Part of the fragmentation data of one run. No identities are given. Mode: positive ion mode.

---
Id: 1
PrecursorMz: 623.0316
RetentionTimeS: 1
peak_mz: [269.9357, 287.9465, 289.9444, 290.9242, 291.9370, 329.9574, 331.9519, 333.9477, 351.9566, 353.9543, 393.9686, 413.9755, 415.9713, 455.9880, 457.9820, 475.9928, 477.9886, 478.9901, 540.0062, 541.0107, 558.0173, 623.0342]
abundance: [4, 4, 8, 4, 4, 4, 13, 4, 8, 6, 21, 16, 15, 17, 6, 21, 35, 4, 100, 10, 32, 83]

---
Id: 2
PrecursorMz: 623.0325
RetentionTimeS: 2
peak_mz: [125.9910, 269.9358, 289.9411, 291.9407, 331.9525, 333.9476, 351.9577, 353.9569, 373.9625, 393.9698, 395.9661, 413.9757, 415.9702, 455.9855, 457.9818, 475.9937, 477.9882, 540.0069, 541.0079, 558.0164, 559.0260, 623.0312]
abundance: [5, 5, 9, 5, 15, 5, 9, 5, 4, 24, 6, 16, 14, 23, 7, 26, 44, 100, 13, 33, 4, 90]

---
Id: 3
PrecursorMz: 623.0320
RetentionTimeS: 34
peak_mz: [125.9902, 269.9366, 289.9420, 290.9266, 291.9362, 331.9531, 333.9488, 351.9584, 353.9553, 373.9635, 393.9694, 413.9773, 415.9702, 455.9866, 457.9865, 475.9917, 477.9868, 540.0043, 541.0079, 558.0180, 559.0221, 623.0320]
abundance: [5, 5, 7, 4, 4, 11, 5, 9, 6, 4, 23, 16, 12, 22, 7, 23, 39, 100, 12, 36, 5, 93]

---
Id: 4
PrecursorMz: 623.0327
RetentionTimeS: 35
peak_mz: [287.9455, 289.9388, 290.9268, 291.9385, 329.9613, 331.9549, 351.9605, 352.9472, 353.9555, 393.9695, 395.9653, 413.9734, 415.9729, 455.9893, 457.9822, 475.9917, 477.9896, 478.9883, 540.0065, 541.0096, 558.0150, 623.0311]
abundance: [5, 7, 4, 4, 5, 16, 9, 4, 4, 23, 4, 17, 14, 21, 9, 24, 38, 7, 100, 16, 33, 85]

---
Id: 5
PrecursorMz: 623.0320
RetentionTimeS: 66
peak_mz: [125.9929, 247.9315, 269.9364, 289.9388, 291.9407, 311.9478, 329.9580, 331.9541, 351.9593, 393.9681, 395.9635, 413.9749, 415.9683, 455.9849, 457.9829, 475.9924, 477.9881, 478.9867, 540.0051, 541.0060, 558.0156, 623.0319]
abundance: [5, 5, 5, 8, 5, 5, 5, 10, 9, 24, 5, 16, 13, 22, 7, 26, 44, 5, 100, 12, 34, 93]

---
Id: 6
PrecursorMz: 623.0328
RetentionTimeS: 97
peak_mz: [269.9359, 287.9473, 289.9437, 290.9265, 329.9572, 331.9520, 351.9579, 353.9502, 393.9702, 413.9742, 415.9716, 416.9561, 455.9879, 457.9847, 475.9931, 477.9883, 478.9814, 540.0062, 541.0095, 558.0163, 559.0203, 623.0317]
abundance: [5, 5, 8, 5, 5, 15, 11, 5, 26, 15, 13, 5, 24, 5, 21, 42, 6, 100, 11, 31, 6, 84]

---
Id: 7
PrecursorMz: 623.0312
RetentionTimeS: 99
peak_mz: [289.9414, 291.9391, 329.9587, 331.9510, 333.9510, 351.9608, 353.9525, 373.9601, 393.9680, 395.9629, 413.9735, 415.9730, 455.9872, 457.9786, 475.9940, 477.9883, 478.9821, 540.0054, 541.0087, 558.0167, 559.0228, 623.0327]
abundance: [7, 6, 6, 12, 6, 8, 6, 5, 24, 5, 15, 15, 22, 8, 23, 40, 5, 100, 13, 36, 5, 87]

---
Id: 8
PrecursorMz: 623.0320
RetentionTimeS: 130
peak_mz: [125.9928, 245.9323, 269.9359, 287.9494, 289.9405, 311.9454, 329.9553, 331.9538, 351.9612, 353.9526, 393.9705, 413.9757, 415.9715, 455.9869, 457.9839, 475.9915, 477.9897, 478.9873, 540.0059, 541.0104, 558.0160, 623.0326]
abundance: [5, 4, 5, 6, 9, 4, 5, 12, 9, 5, 28, 17, 16, 22, 8, 26, 42, 4, 100, 13, 37, 94]

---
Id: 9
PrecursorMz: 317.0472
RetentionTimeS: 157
peak_mz: [119.0669, 133.0975, 149.0538, 195.1387, 212.0871, 223.1302, 227.0933, 227.1195, 240.0712, 251.1204, 255.1125, 297.1090, 298.1338, 315.1233]
abundance: [6, 5, 9, 5, 7, 7, 10, 12, 5, 24, 100, 11, 8, 9]

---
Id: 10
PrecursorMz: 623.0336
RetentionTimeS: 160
peak_mz: [269.9353, 289.9398, 290.9294, 291.9403, 329.9537, 331.9511, 351.9568, 353.9561, 373.9648, 393.9673, 395.9615, 413.9760, 415.9709, 455.9883, 457.9862, 475.9948, 477.9904, 478.9861, 540.0051, 541.0137, 558.0178, 623.0355]
abundance: [6, 8, 7, 5, 5, 14, 8, 7, 5, 25, 5, 16, 13, 20, 7, 24, 41, 7, 100, 10, 33, 97]

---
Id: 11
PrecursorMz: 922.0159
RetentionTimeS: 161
peak_mz: [226.0163, 279.0897, 300.9834, 301.0732, 302.0777, 303.0642, 320.8957, 620.8471, 621.9980, 626.9395, 657.9850, 677.9785, 761.8486, 789.9569, 790.0052, 922.0176]
abundance: [1, 3, 2, 53, 8, 2, 1, 1, 1, 1, 1, 3, 1, 1, 4, 100]

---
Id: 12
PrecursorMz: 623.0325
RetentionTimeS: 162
peak_mz: [125.9913, 289.9381, 290.9286, 291.9393, 329.9585, 331.9522, 333.9467, 351.9576, 353.9549, 393.9707, 413.9781, 415.9743, 455.9861, 457.9818, 475.9931, 477.9893, 478.9839, 540.0067, 541.0074, 558.0153, 559.0263, 623.0305]
abundance: [4, 6, 4, 4, 4, 13, 5, 10, 4, 24, 14, 13, 18, 6, 21, 38, 5, 100, 11, 30, 4, 88]

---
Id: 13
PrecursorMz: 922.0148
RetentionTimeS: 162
peak_mz: [301.0731, 302.0795, 303.0795, 483.1682, 493.1761, 508.9306, 677.9120, 677.9782, 714.0300, 789.8890, 789.9504, 790.0048, 922.0139]
abundance: [17, 4, 2, 1, 1, 1, 1, 2, 1, 2, 2, 2, 100]

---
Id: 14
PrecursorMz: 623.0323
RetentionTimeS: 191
peak_mz: [125.9916, 269.9337, 289.9432, 290.9250, 291.9315, 329.9572, 331.9538, 333.9515, 351.9578, 393.9703, 413.9755, 415.9725, 455.9885, 457.9861, 475.9925, 477.9910, 478.9867, 540.0050, 541.0098, 558.0172, 559.0228, 623.0333]
abundance: [5, 5, 9, 5, 5, 5, 14, 6, 9, 24, 17, 14, 20, 6, 22, 43, 6, 100, 13, 34, 5, 92]

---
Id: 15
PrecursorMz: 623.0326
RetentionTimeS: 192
peak_mz: [269.9355, 287.9483, 289.9406, 290.9261, 329.9564, 331.9495, 351.9583, 353.9525, 373.9676, 393.9678, 395.9684, 413.9750, 415.9726, 416.9671, 455.9854, 457.9832, 475.9908, 477.9877, 540.0067, 541.0107, 558.0165, 623.0320]
abundance: [6, 7, 7, 5, 6, 13, 8, 6, 6, 25, 5, 17, 16, 5, 21, 8, 26, 41, 100, 15, 33, 89]

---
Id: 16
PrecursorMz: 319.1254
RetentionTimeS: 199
peak_mz: [136.0785, 162.0606, 198.0819, 210.0955, 212.0983, 213.1026, 214.0847, 225.0672, 226.0716, 227.0761, 227.1166, 228.0956, 229.0934, 239.0826, 240.0881, 241.0954, 242.0992, 255.1127, 256.0979, 257.1011, 283.1035, 284.1048]
abundance: [5, 4, 8, 6, 8, 28, 4, 12, 47, 9, 14, 9, 12, 6, 18, 100, 14, 24, 49, 5, 23, 4]

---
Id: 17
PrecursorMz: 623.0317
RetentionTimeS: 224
peak_mz: [125.9935, 204.9732, 269.9338, 289.9441, 290.9265, 291.9382, 329.9576, 331.9531, 351.9571, 393.9711, 395.9701, 413.9767, 415.9713, 455.9868, 457.9815, 475.9938, 477.9900, 478.9925, 540.0062, 541.0074, 558.0153, 623.0328]
abundance: [5, 4, 4, 7, 5, 5, 5, 16, 10, 24, 5, 19, 17, 25, 5, 24, 39, 4, 100, 11, 36, 85]

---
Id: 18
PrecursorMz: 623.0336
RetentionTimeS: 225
peak_mz: [269.9334, 289.9434, 291.9383, 329.9555, 331.9537, 333.9490, 351.9564, 353.9573, 373.9644, 393.9692, 395.9693, 413.9761, 415.9732, 455.9859, 457.9781, 475.9943, 477.9907, 478.9813, 540.0061, 541.0112, 558.0161, 623.0320]
abundance: [5, 7, 5, 4, 13, 6, 10, 6, 4, 23, 4, 14, 13, 18, 5, 22, 40, 4, 100, 11, 32, 84]

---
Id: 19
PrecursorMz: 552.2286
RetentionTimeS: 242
peak_mz: [104.1054, 148.0045, 199.0294, 213.1570, 217.9879, 218.1335, 226.0517, 259.1148, 335.2386, 393.1996, 411.2482, 418.1753, 435.0073, 500.2396, 518.1953, 534.1127, 534.2088, 535.1650, 535.2087, 536.2181, 536.2805, 552.2311]
abundance: [4, 11, 4, 3, 3, 4, 3, 3, 3, 4, 5, 3, 3, 5, 4, 5, 7, 3, 5, 3, 3, 100]

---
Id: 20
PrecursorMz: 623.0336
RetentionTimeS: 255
peak_mz: [269.9363, 287.9432, 289.9424, 290.9254, 331.9536, 333.9471, 349.9626, 351.9575, 353.9536, 373.9683, 393.9713, 413.9771, 415.9735, 455.9857, 457.9838, 475.9924, 477.9879, 478.9768, 540.0049, 541.0039, 558.0156, 623.0317]
abundance: [5, 5, 7, 7, 14, 5, 5, 11, 8, 6, 25, 17, 15, 18, 9, 23, 38, 5, 100, 12, 35, 83]

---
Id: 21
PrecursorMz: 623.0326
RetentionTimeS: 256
peak_mz: [125.9904, 269.9370, 287.9480, 289.9425, 290.9304, 291.9395, 331.9509, 351.9578, 352.9436, 353.9532, 393.9675, 413.9768, 415.9672, 455.9887, 457.9843, 475.9924, 477.9884, 478.9919, 540.0066, 541.0075, 558.0167, 623.0325]
abundance: [5, 6, 7, 7, 5, 6, 12, 11, 5, 5, 23, 16, 13, 22, 8, 25, 40, 5, 100, 12, 29, 86]

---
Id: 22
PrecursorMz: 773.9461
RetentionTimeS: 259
peak_mz: [126.0223, 319.2399, 337.2529, 338.2536, 462.1457, 462.2651, 463.2705, 464.2665, 480.2754, 481.2801, 482.2686, 498.2892, 499.2873, 516.3000, 517.3002]
abundance: [2, 4, 24, 5, 3, 100, 29, 10, 39, 16, 5, 23, 8, 9, 3]

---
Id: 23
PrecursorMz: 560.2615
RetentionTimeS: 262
peak_mz: [134.9978, 175.1442, 269.1350, 319.2330, 325.1281, 432.2632, 469.1786, 504.2459, 522.2743, 524.2460, 535.1577, 558.2522, 560.2654]
abundance: [4, 4, 4, 3, 3, 4, 3, 3, 5, 5, 3, 7, 100]

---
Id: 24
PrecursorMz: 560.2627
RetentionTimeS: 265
peak_mz: [209.0726, 241.1039, 244.0136, 268.0949, 282.2535, 287.1015, 311.2440, 471.8752, 506.2350, 507.2427, 524.2393, 527.0443, 558.2106, 560.2618]
abundance: [5, 5, 6, 5, 5, 5, 5, 5, 6, 5, 8, 5, 9, 100]

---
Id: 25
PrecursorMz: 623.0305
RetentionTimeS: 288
peak_mz: [245.9349, 269.9342, 289.9427, 290.9301, 291.9394, 331.9541, 351.9602, 353.9518, 373.9597, 391.9781, 393.9687, 395.9637, 413.9769, 415.9732, 455.9824, 457.9801, 475.9961, 477.9886, 540.0063, 541.0103, 558.0153, 623.0314]
abundance: [5, 5, 7, 6, 6, 11, 8, 4, 4, 4, 21, 5, 17, 16, 20, 6, 20, 39, 100, 12, 33, 97]

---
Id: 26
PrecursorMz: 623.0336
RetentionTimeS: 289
peak_mz: [247.9336, 287.9456, 289.9423, 329.9567, 331.9509, 333.9529, 351.9565, 353.9547, 391.9740, 393.9699, 413.9785, 415.9709, 455.9893, 457.9890, 475.9946, 477.9873, 478.9746, 540.0074, 541.0125, 558.0196, 559.0184, 623.0314]
abundance: [4, 5, 8, 7, 11, 4, 10, 7, 5, 19, 19, 16, 18, 7, 25, 35, 6, 100, 13, 30, 5, 86]

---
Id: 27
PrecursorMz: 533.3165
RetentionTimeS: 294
peak_mz: [104.1106, 105.0681, 123.1226, 134.9984, 163.1474, 184.0248, 184.0730, 254.1875, 255.2107, 258.1239, 267.9841, 273.2091, 363.3079, 374.9772, 381.3148, 382.3273, 399.2648, 399.3181, 400.3317, 462.2337, 479.2900, 518.3240]
abundance: [13, 4, 5, 8, 6, 8, 100, 8, 7, 5, 4, 5, 6, 4, 16, 6, 5, 21, 8, 7, 5, 8]

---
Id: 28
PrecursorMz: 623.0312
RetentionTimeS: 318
peak_mz: [247.9347, 289.9403, 290.9282, 291.9421, 329.9581, 331.9543, 351.9581, 353.9546, 373.9592, 393.9697, 395.9718, 413.9756, 415.9733, 455.9885, 457.9803, 475.9916, 477.9882, 478.9862, 540.0043, 541.0123, 558.0159, 623.0316]
abundance: [5, 8, 5, 6, 6, 13, 10, 5, 5, 31, 5, 15, 18, 23, 9, 31, 41, 6, 100, 13, 37, 88]

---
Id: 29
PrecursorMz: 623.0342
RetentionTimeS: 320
peak_mz: [125.9883, 245.9335, 269.9333, 289.9464, 290.9299, 331.9503, 351.9602, 353.9501, 393.9719, 411.9825, 413.9768, 415.9730, 455.9861, 457.9832, 475.9957, 477.9899, 478.9873, 539.8850, 540.0052, 541.0081, 558.0132, 623.0311]
abundance: [6, 5, 5, 8, 5, 13, 10, 6, 26, 6, 16, 18, 20, 7, 22, 39, 6, 5, 100, 11, 28, 89]

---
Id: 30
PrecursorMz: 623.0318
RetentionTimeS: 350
peak_mz: [287.9434, 289.9423, 290.9358, 291.9400, 329.9591, 331.9534, 333.9463, 349.9607, 351.9547, 373.9483, 391.9765, 393.9706, 395.9651, 413.9742, 415.9711, 455.9861, 475.9889, 477.9900, 540.0079, 541.0097, 558.0187, 623.0302]
abundance: [7, 10, 6, 5, 6, 10, 6, 6, 11, 5, 5, 26, 7, 16, 11, 19, 27, 40, 100, 11, 33, 92]

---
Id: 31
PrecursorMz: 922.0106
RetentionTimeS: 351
peak_mz: [105.1124, 184.0701, 518.3251, 922.0146]
abundance: [3, 3, 3, 100]

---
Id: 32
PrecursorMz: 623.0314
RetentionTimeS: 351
peak_mz: [269.9383, 287.9402, 289.9378, 290.9303, 311.9529, 331.9490, 333.9529, 351.9598, 352.9417, 353.9523, 393.9721, 413.9753, 415.9679, 455.9869, 457.9789, 475.9944, 477.9904, 540.0054, 541.0025, 558.0159, 559.0137, 623.0294]
abundance: [7, 6, 8, 8, 5, 13, 5, 15, 6, 7, 25, 20, 19, 21, 8, 29, 45, 100, 15, 40, 6, 92]

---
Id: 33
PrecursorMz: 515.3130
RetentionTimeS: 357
peak_mz: [104.1068, 105.0962, 135.1077, 146.9820, 164.9937, 176.9839, 184.0728, 313.2708, 318.0988, 459.1037, 459.2450, 460.1613, 460.2242, 462.2162, 478.2334, 478.3217, 479.3245]
abundance: [29, 2, 3, 18, 3, 2, 3, 13, 2, 3, 100, 2, 8, 2, 2, 5, 3]

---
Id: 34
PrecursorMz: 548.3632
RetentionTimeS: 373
peak_mz: [104.1059, 124.9951, 133.9726, 183.9872, 184.0273, 184.0745, 185.0726, 202.9462, 225.1116, 241.9591, 309.2212, 333.2228, 357.1310, 371.1630, 376.1380, 462.2218, 493.9965]
abundance: [12, 7, 4, 4, 5, 100, 13, 4, 4, 4, 4, 4, 7, 11, 3, 4, 3]

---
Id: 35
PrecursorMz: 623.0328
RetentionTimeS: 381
peak_mz: [184.0708, 204.9740, 245.9352, 269.9363, 289.9442, 331.9505, 351.9539, 353.9451, 393.9710, 413.9724, 415.9737, 455.9818, 457.9761, 475.9912, 477.9898, 478.9922, 539.8836, 540.0063, 541.0015, 558.0168, 559.0139, 623.0327]
abundance: [6, 6, 7, 6, 8, 16, 10, 7, 28, 16, 15, 21, 6, 23, 41, 6, 6, 86, 12, 36, 7, 100]

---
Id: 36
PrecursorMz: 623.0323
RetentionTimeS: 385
peak_mz: [125.9912, 184.0727, 204.9719, 269.9381, 289.9417, 290.9260, 331.9494, 351.9603, 353.9536, 393.9660, 413.9796, 415.9721, 455.9889, 457.9868, 475.9933, 477.9901, 478.9991, 494.0106, 540.0044, 541.0081, 558.0139, 623.0348]
abundance: [8, 6, 7, 6, 8, 8, 12, 12, 7, 25, 17, 17, 30, 6, 25, 46, 6, 6, 99, 15, 41, 100]

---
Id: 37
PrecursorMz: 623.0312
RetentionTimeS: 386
peak_mz: [245.9365, 289.9386, 290.9261, 329.9560, 331.9521, 349.9616, 351.9585, 352.9429, 353.9538, 373.9648, 393.9684, 413.9746, 415.9703, 455.9861, 457.9865, 475.9910, 477.9882, 478.9881, 540.0071, 541.0085, 558.0172, 623.0327]
abundance: [7, 7, 6, 6, 13, 5, 11, 5, 6, 7, 21, 17, 16, 14, 7, 24, 49, 6, 100, 13, 33, 100]

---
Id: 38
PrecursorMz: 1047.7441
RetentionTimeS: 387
peak_mz: [104.1049, 184.0721, 185.0356, 487.2693, 488.2126, 506.3596, 524.1923, 524.2599, 524.3698, 525.3705, 526.3380, 546.3113, 546.3568, 587.1609]
abundance: [16, 14, 5, 14, 5, 5, 5, 5, 100, 29, 5, 12, 14, 5]

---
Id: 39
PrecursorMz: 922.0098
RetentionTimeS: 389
peak_mz: [105.0893, 135.0097, 244.1240, 261.1532, 301.0808, 301.1399, 301.2191, 302.1075, 302.1435, 313.8393, 337.2693, 376.0161, 644.0160, 922.0151]
abundance: [4, 4, 4, 4, 7, 74, 3, 6, 19, 3, 6, 4, 8, 100]

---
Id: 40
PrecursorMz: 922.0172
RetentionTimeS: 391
peak_mz: [218.9189, 301.1034, 301.1415, 301.2141, 302.1482, 303.1499, 337.2619, 338.2240, 520.8406, 546.3159, 546.3590, 644.0153, 922.0146]
abundance: [3, 17, 58, 4, 14, 3, 4, 4, 3, 5, 4, 8, 100]

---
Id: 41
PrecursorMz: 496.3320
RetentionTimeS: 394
peak_mz: [104.1069, 124.9691, 125.0009, 135.1190, 184.0732, 203.1194, 212.1333, 222.1622, 286.8878, 301.1494]
abundance: [18, 5, 10, 6, 100, 5, 5, 5, 5, 9]

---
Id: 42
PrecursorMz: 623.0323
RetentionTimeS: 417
peak_mz: [287.9428, 289.9449, 331.9558, 351.9626, 354.9446, 373.9714, 391.9735, 393.9724, 395.9690, 413.9790, 415.9650, 455.9904, 457.9880, 475.9943, 477.9901, 478.9955, 539.8987, 540.0067, 541.0064, 558.0153, 559.0255, 623.0331]
abundance: [6, 7, 11, 8, 6, 7, 6, 31, 8, 19, 15, 20, 8, 27, 39, 6, 6, 100, 15, 32, 6, 66]

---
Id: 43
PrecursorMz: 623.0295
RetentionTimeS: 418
peak_mz: [269.9361, 287.9406, 289.9403, 290.9277, 311.9400, 331.9556, 333.9453, 351.9606, 353.9506, 393.9676, 413.9667, 415.9707, 455.9861, 475.9911, 477.9866, 478.9826, 494.0087, 539.9474, 540.0092, 541.0129, 558.0070, 623.0324]
abundance: [5, 8, 8, 6, 5, 13, 7, 9, 5, 20, 14, 15, 22, 20, 42, 5, 5, 17, 100, 11, 28, 81]

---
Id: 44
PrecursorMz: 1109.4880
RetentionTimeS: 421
peak_mz: [273.0273, 274.0309, 291.0361, 385.1513, 386.1538, 387.1608, 403.1631]
abundance: [62, 10, 3, 100, 25, 3, 3]

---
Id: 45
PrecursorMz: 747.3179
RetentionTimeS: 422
peak_mz: [135.0063, 158.9590, 184.0398, 184.0725, 185.0763, 200.9488, 216.9209, 272.9724, 273.0279, 273.9779, 274.0320, 291.0454, 362.1741, 385.1428, 386.1614]
abundance: [7, 5, 5, 42, 6, 9, 6, 11, 100, 8, 36, 6, 5, 18, 8]

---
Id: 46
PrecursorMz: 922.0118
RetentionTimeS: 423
peak_mz: [104.1106, 184.0742, 195.1335, 202.9797, 226.9523, 270.9731, 296.9838, 301.1311, 301.2134, 302.1160, 337.2684, 557.1393, 592.2714, 610.3206, 629.4937, 866.5847, 922.0157]
abundance: [5, 22, 5, 5, 5, 5, 5, 21, 6, 4, 10, 5, 6, 4, 5, 4, 100]

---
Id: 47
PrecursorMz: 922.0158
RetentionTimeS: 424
peak_mz: [126.0525, 135.0044, 140.0690, 184.0683, 301.1380, 302.1396, 337.2627, 677.8643, 677.9744, 912.6808, 922.0167]
abundance: [4, 10, 4, 13, 11, 8, 6, 4, 4, 4, 100]

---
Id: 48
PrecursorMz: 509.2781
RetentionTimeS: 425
peak_mz: [120.0052, 155.0097, 184.0757, 192.0478, 453.1497, 453.2206, 454.1812, 454.2178, 509.2769]
abundance: [3, 3, 5, 3, 3, 14, 3, 7, 100]

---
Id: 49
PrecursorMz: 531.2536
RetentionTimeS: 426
peak_mz: [97.0667, 198.8571, 252.1185, 319.0999, 375.1664, 376.1761, 431.2220, 487.2967, 528.4899]
abundance: [39, 44, 40, 59, 100, 43, 71, 40, 44]

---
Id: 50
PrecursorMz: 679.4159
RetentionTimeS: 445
peak_mz: [184.0711, 185.0732, 200.9219, 216.9208, 226.9452, 289.1480, 292.9087, 301.1057, 342.3156, 511.2645, 677.3938, 677.4385, 679.4147]
abundance: [20, 3, 3, 3, 3, 3, 3, 2, 2, 2, 8, 4, 100]

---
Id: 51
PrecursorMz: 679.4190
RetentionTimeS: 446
peak_mz: [147.9988, 184.0730, 185.0730, 200.9545, 215.0699, 226.9553, 282.9112, 401.2377, 531.1246, 679.4161]
abundance: [3, 24, 3, 8, 4, 2, 3, 3, 2, 100]

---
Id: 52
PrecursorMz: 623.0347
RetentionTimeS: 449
peak_mz: [184.0749, 247.9328, 248.9839, 274.9345, 289.9413, 311.9517, 331.9548, 351.9559, 353.9608, 393.9671, 413.9754, 415.9715, 416.9569, 455.9822, 457.9850, 475.9937, 477.9910, 478.9928, 540.0077, 541.0022, 558.0166, 623.0332]
abundance: [14, 8, 7, 8, 13, 8, 18, 10, 7, 41, 21, 14, 8, 32, 7, 31, 48, 7, 100, 10, 38, 100]

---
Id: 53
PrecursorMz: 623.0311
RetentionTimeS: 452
peak_mz: [274.9340, 289.9315, 290.9216, 291.9389, 331.9511, 333.9480, 349.9595, 351.9577, 353.9574, 393.9680, 395.9661, 413.9771, 415.9695, 455.9796, 457.9792, 475.9982, 477.9890, 478.9768, 540.0071, 541.0081, 558.0196, 623.0341]
abundance: [6, 16, 7, 10, 17, 9, 7, 14, 12, 34, 10, 22, 20, 32, 13, 29, 38, 7, 100, 16, 39, 92]

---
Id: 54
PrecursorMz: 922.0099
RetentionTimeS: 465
peak_mz: [140.0630, 146.9815, 184.0760, 206.8879, 244.9838, 254.8194, 378.9130, 577.9728, 684.1953, 789.9667, 809.5853, 922.0202]
abundance: [7, 9, 22, 8, 6, 5, 5, 6, 6, 5, 6, 100]

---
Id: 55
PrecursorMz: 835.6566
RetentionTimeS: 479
peak_mz: [143.0280, 146.9833, 174.9494, 184.0733, 185.0760, 200.9443, 207.9712, 216.9232, 226.9528, 265.2594, 282.2732, 652.5292, 652.6073, 653.5292, 653.6071, 654.5966, 654.6392, 776.5984, 777.5200, 778.5959, 779.6245, 835.6644]
abundance: [3, 12, 3, 100, 7, 4, 4, 4, 13, 3, 3, 4, 13, 3, 5, 4, 3, 10, 4, 8, 3, 6]

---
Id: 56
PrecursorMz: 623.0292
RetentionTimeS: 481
peak_mz: [204.9725, 269.9330, 289.9423, 316.9428, 331.9462, 351.9527, 353.9546, 373.9655, 393.9667, 395.9676, 413.9771, 415.9703, 455.9868, 457.9791, 475.9930, 477.0027, 477.9831, 479.0031, 540.0059, 541.0084, 558.0153, 623.0347]
abundance: [7, 7, 10, 7, 18, 11, 7, 7, 25, 10, 11, 12, 23, 8, 21, 6, 33, 8, 99, 11, 29, 100]

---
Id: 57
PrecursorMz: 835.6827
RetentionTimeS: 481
peak_mz: [146.9778, 184.0739, 185.0749, 200.9350, 204.0894, 207.9984, 226.9516, 310.8313, 329.2511, 357.2139, 394.7980, 439.2162, 649.5231, 651.5304, 652.5959, 653.6175, 654.6172, 776.5341, 776.6023, 777.6097, 778.6022, 779.5820]
abundance: [17, 100, 17, 6, 6, 8, 10, 4, 12, 4, 4, 8, 4, 4, 12, 6, 7, 7, 9, 4, 6, 5]

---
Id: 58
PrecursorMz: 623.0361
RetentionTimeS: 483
peak_mz: [268.9858, 287.9471, 289.9428, 290.9166, 331.9512, 351.9533, 393.9279, 393.9663, 413.9788, 415.9666, 416.9580, 433.9881, 455.9915, 457.9812, 475.9882, 477.9903, 539.9399, 540.0059, 540.9678, 541.0079, 558.0142, 623.0347]
abundance: [6, 6, 8, 7, 13, 8, 7, 24, 16, 15, 6, 7, 19, 7, 30, 46, 17, 100, 8, 14, 29, 92]

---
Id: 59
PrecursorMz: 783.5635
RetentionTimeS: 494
peak_mz: [109.1028, 125.0019, 146.9822, 184.0722, 185.0809, 200.9484, 393.2929, 394.2911, 413.2654, 414.2368, 414.2718, 575.5198, 577.5130, 597.4719, 599.4830, 600.5060]
abundance: [3, 2, 10, 100, 4, 3, 32, 5, 18, 2, 4, 2, 4, 2, 2, 3]

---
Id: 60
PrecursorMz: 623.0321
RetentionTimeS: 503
peak_mz: [216.9247, 226.9521, 287.9451, 289.9462, 290.9320, 331.9506, 332.9455, 333.9514, 351.9714, 393.9696, 413.9725, 415.9688, 455.9838, 457.9836, 475.9498, 475.9922, 477.9852, 478.9738, 540.0048, 541.0140, 558.0143, 623.0317]
abundance: [11, 10, 11, 13, 10, 14, 8, 8, 9, 34, 14, 17, 31, 11, 8, 28, 50, 9, 100, 12, 32, 100]

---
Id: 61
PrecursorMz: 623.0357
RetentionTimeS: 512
peak_mz: [216.9242, 289.9451, 290.9348, 291.9457, 329.9576, 331.9481, 332.9290, 351.9576, 393.9690, 395.9727, 411.9811, 413.9750, 415.9738, 455.9799, 457.9789, 475.9993, 477.9902, 478.9826, 540.0068, 541.0142, 558.0169, 623.0327]
abundance: [9, 12, 9, 10, 11, 15, 9, 13, 27, 11, 9, 22, 24, 28, 10, 34, 40, 10, 100, 16, 37, 96]

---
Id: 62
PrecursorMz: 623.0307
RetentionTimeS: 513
peak_mz: [125.9872, 204.9766, 216.9226, 226.9480, 247.9286, 269.9373, 289.9404, 291.9273, 331.9496, 351.9498, 373.9394, 393.9701, 413.9717, 415.9685, 455.9825, 457.9846, 475.9900, 477.9879, 540.0026, 540.9900, 558.0128, 623.0354]
abundance: [8, 7, 17, 11, 7, 7, 13, 7, 7, 12, 7, 41, 15, 22, 22, 12, 29, 48, 100, 16, 27, 89]

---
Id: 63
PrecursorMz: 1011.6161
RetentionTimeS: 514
peak_mz: [134.9996, 146.9819, 158.9599, 162.0499, 164.9247, 216.9215, 226.9517, 244.9590, 336.9172, 420.9004, 464.9157, 472.8848, 483.2273, 486.8441, 530.8221, 604.8271, 749.5236, 751.4850, 810.5933, 811.5404, 872.4641, 1011.6138]
abundance: [6, 6, 4, 4, 7, 4, 12, 4, 6, 3, 5, 4, 3, 4, 4, 3, 3, 4, 7, 3, 4, 100]

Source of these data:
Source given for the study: animalia
Instrument: maXis
Preparation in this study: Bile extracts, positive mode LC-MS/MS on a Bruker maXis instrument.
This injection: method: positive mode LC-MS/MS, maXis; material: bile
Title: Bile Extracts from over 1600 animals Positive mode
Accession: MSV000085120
